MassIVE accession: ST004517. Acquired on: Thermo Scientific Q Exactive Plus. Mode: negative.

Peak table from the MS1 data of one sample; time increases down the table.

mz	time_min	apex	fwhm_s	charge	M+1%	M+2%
187.8612	8.87	2.7e5	51	-	-	-
401.1932	8.87	2.4e5	3	1	20	-
838.4396	8.90	5.8e5	3	1	46	14
146.9661	8.90	5.6e5	5	-	-	-
321.1921	8.90	1.1e5	14	-	-	-
486.2152	8.90	1.8e5	4	1	32	-
527.2505	8.90	1.2e5	3	1	22	-
482.2876	8.91	1.3e5	6	1	28	-
545.2610	8.91	1.2e5	3	2	58	-
626.3548	8.92	9.2e5	3	1	35	9
395.0080	8.93	1.2e6	4	1	18	3
297.0982	8.93	3.9e5	3	1	14	-
243.1240	8.93	2.8e5	3	1	12	-
533.1880	8.93	2.0e5	4	1	28	-
349.0026	8.94	7.2e5	4	1	16	3
481.2209	8.94	3.9e5	4	1	24	-
465.9699	8.95	1.1e5	4	1	16	-
283.1189	8.96	1.1e6	4	1	16	2
1133.6402	8.96	3.5e5	6	1	58	23
379.0132	8.96	2.3e5	3	1	17	14
887.5037	8.96	1.5e5	3	1	57	15
574.2813	8.97	8.3e5	3	2	64	-
189.8583	8.97	1.6e5	52	-	-	-
146.9660	8.97	5.8e5	6	-	-	-
1057.6065	8.97	1.7e5	7	1	48	18
582.2785	8.97	1.6e5	4	2	63	-
229.1083	8.98	1.1e5	3	1	11	-
1087.6338	8.99	5.2e5	3	1	54	20
483.2369	8.99	2.4e5	8	1	24	17
287.6120	9.00	6.7e5	15	2	30	-
675.2671	9.00	1.2e5	3	1	40	8
768.4258	9.01	1.2e5	3	2	87	-
517.2295	9.02	5.3e5	3	1	27	7
589.2687	9.02	1.8e5	5	2	67	-
589.2197	9.02	1.2e5	5	1	34	-
676.3377	9.02	1.2e5	4	1	35	-
317.1509	9.04	6.9e5	3	1	17	-
487.1824	9.05	5.6e5	3	1	26	6
735.3083	9.06	6.1e5	3	2	75	-
563.2347	9.06	1.2e6	3	1	27	6
